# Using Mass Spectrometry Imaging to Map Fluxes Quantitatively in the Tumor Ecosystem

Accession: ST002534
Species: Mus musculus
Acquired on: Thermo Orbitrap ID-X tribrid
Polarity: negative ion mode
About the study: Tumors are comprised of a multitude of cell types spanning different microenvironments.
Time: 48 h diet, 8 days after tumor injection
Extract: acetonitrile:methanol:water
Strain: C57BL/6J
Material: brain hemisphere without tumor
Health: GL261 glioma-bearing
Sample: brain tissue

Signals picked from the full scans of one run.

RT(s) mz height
589 561.821 1.6e3
589 196.915 1.5e3
591 496.027 2.7e4
591 302.052 2.6e4
591 133.014 1.1e4
591 134.047 5.2e3
591 240.052 4.6e3
591 110.025 4.4e3
591 159.527 3.8e3
591 124.040 1.8e3
593 99.926 4.6e3
593 75.962 4.3e3
593 74.025 2.6e3
593 142.051 2.3e3
593 111.009 2.2e3
595 87.009 5.9e3
595 173.496 5.3e3
595 98.025 4.7e3
595 102.056 4.4e3
597 166.054 7.4e3
597 572.812 5.7e3
597 327.839 2.6e3
597 272.888 2.3e3
597 107.934 1.9e3
599 175.960 8.0e3
599 96.960 5.6e3
599 118.918 2.4e3
599 116.035 2.3e3
599 567.884 2.1e3
599 568.841 1.8e3
601 99.926 8.8e3
601 117.929 5.3e3
601 93.019 5.2e3
601 195.906 4.2e3
601 351.311 4.1e3
601 75.009 3.9e3
601 172.958 3.4e3
601 91.040 3.2e3
601 154.947 3.2e3
601 162.982 2.4e3
603 549.849 5.9e3
603 196.976 5.0e3
603 148.040 3.2e3
603 80.965 3.0e3
603 74.991 2.1e3
603 647.840 1.8e3
603 94.001 1.6e3
605 105.936 5.2e3
605 98.025 4.7e3
605 170.997 1.9e3
605 160.949 1.7e3
607 117.019 2.9e3
607 162.982 2.0e3
607 116.072 1.9e3
607 564.842 1.5e3
609 112.052 1.9e4
609 176.961 1.0e4
609 138.935 6.4e3
609 90.971 4.9e3
609 91.030 1.4e3
611 112.986 1.4e4
611 100.986 6.3e3
611 87.009 5.5e3
611 83.025 5.4e3
611 172.958 4.5e3
611 99.020 4.2e3
611 272.883 4.1e3
611 85.030 4.0e3
611 144.975 3.8e3
611 124.040 2.0e3
611 403.832 2.0e3
611 472.857 1.7e3
611 116.959 1.5e3
613 118.999 5.8e3
613 351.924 4.7e3
613 80.965 3.5e3
613 149.009 2.2e3
613 190.983 1.9e3
613 136.040 1.8e3
613 610.797 1.8e3
613 93.035 1.6e3
615 123.902 5.8e3
615 75.009 3.8e3
615 107.934 2.8e3
617 96.960 5.7e3
617 93.000 4.4e3
617 121.029 3.2e3
617 236.920 2.6e3
617 125.900 2.6e3
619 200.953 3.0e3
619 96.009 2.0e3
621 94.980 2.8e4
621 392.877 2.3e4
621 350.914 1.6e4
621 75.962 4.2e3
621 178.051 3.9e3
621 388.876 2.1e3
621 648.818 1.9e3
622 96.970 5.8e3
622 90.971 5.4e3
622 724.832 4.2e3
622 461.867 2.5e3
622 109.041 1.6e3
624 88.040 7.3e3
624 117.019 3.5e3
624 93.009 2.6e3
624 97.041 2.0e3
624 129.019 1.8e3
624 162.982 1.8e3
624 118.918 1.8e3
624 80.975 1.6e3
626 91.040 3.9e3
626 470.854 1.9e3
626 149.047 1.5e3
628 350.914 1.4e4
628 234.920 7.7e3
628 102.056 4.7e3
628 121.029 3.4e3
628 390.878 2.1e3
628 102.020 1.5e3
630 96.970 4.6e3
632 95.980 9.0e3
632 92.022 8.4e3
632 166.054 6.8e3
632 134.047 5.9e3
632 87.009 5.6e3
632 98.025 4.7e3
632 238.892 4.5e3
632 235.923 4.3e3
632 75.962 4.0e3
632 121.041 3.5e3
632 726.795 3.0e3
632 77.970 2.4e3
632 96.009 2.3e3
632 179.056 2.2e3
632 82.030 1.9e3
632 111.009 1.9e3
632 91.030 1.5e3
634 105.936 6.4e3
634 144.975 3.8e3
634 125.900 2.9e3
634 162.982 2.3e3
634 372.868 1.8e3
636 173.495 5.3e3
636 92.025 3.8e3
636 172.958 3.0e3
636 114.056 1.8e3
636 116.959 1.7e3
638 100.986 6.9e3
638 83.025 5.8e3
638 93.019 5.1e3
638 93.009 2.7e3
638 482.846 2.0e3
638 115.004 1.9e3
638 111.020 1.6e3
638 94.030 1.6e3
638 110.025 1.6e3
638 166.957 1.5e3
640 157.123 4.9e3
640 96.009 2.6e3
644 312.901 1.1e4
644 94.990 5.9e3
644 74.025 2.8e3
644 746.812 2.4e3
644 171.139 1.6e3
646 330.911 1.0e4
646 85.030 4.3e3
646 242.978 4.0e3
646 148.040 3.1e3
646 162.982 2.5e3
646 105.044 1.8e3
646 170.997 1.8e3
648 98.025 4.6e3
648 96.970 4.5e3
648 75.962 4.1e3
648 96.960 4.0e3
648 121.041 3.1e3
648 116.072 2.2e3
648 594.797 1.7e3
650 87.004 3.1e3
652 93.009 2.4e3
652 102.020 1.7e3
654 156.943 1.4e4
654 99.926 1.3e4
654 272.883 7.8e3
654 195.906 6.8e3
654 117.929 6.6e3
654 172.958 5.7e3
654 90.971 5.1e3
654 154.947 4.2e3
654 192.911 3.4e3
654 114.934 3.2e3
654 129.019 1.6e3
656 133.014 8.7e3
656 116.927 4.6e3
656 102.056 3.6e3
656 88.988 3.3e3
656 125.900 2.9e3
656 179.056 2.5e3
658 89.024 2.0e4
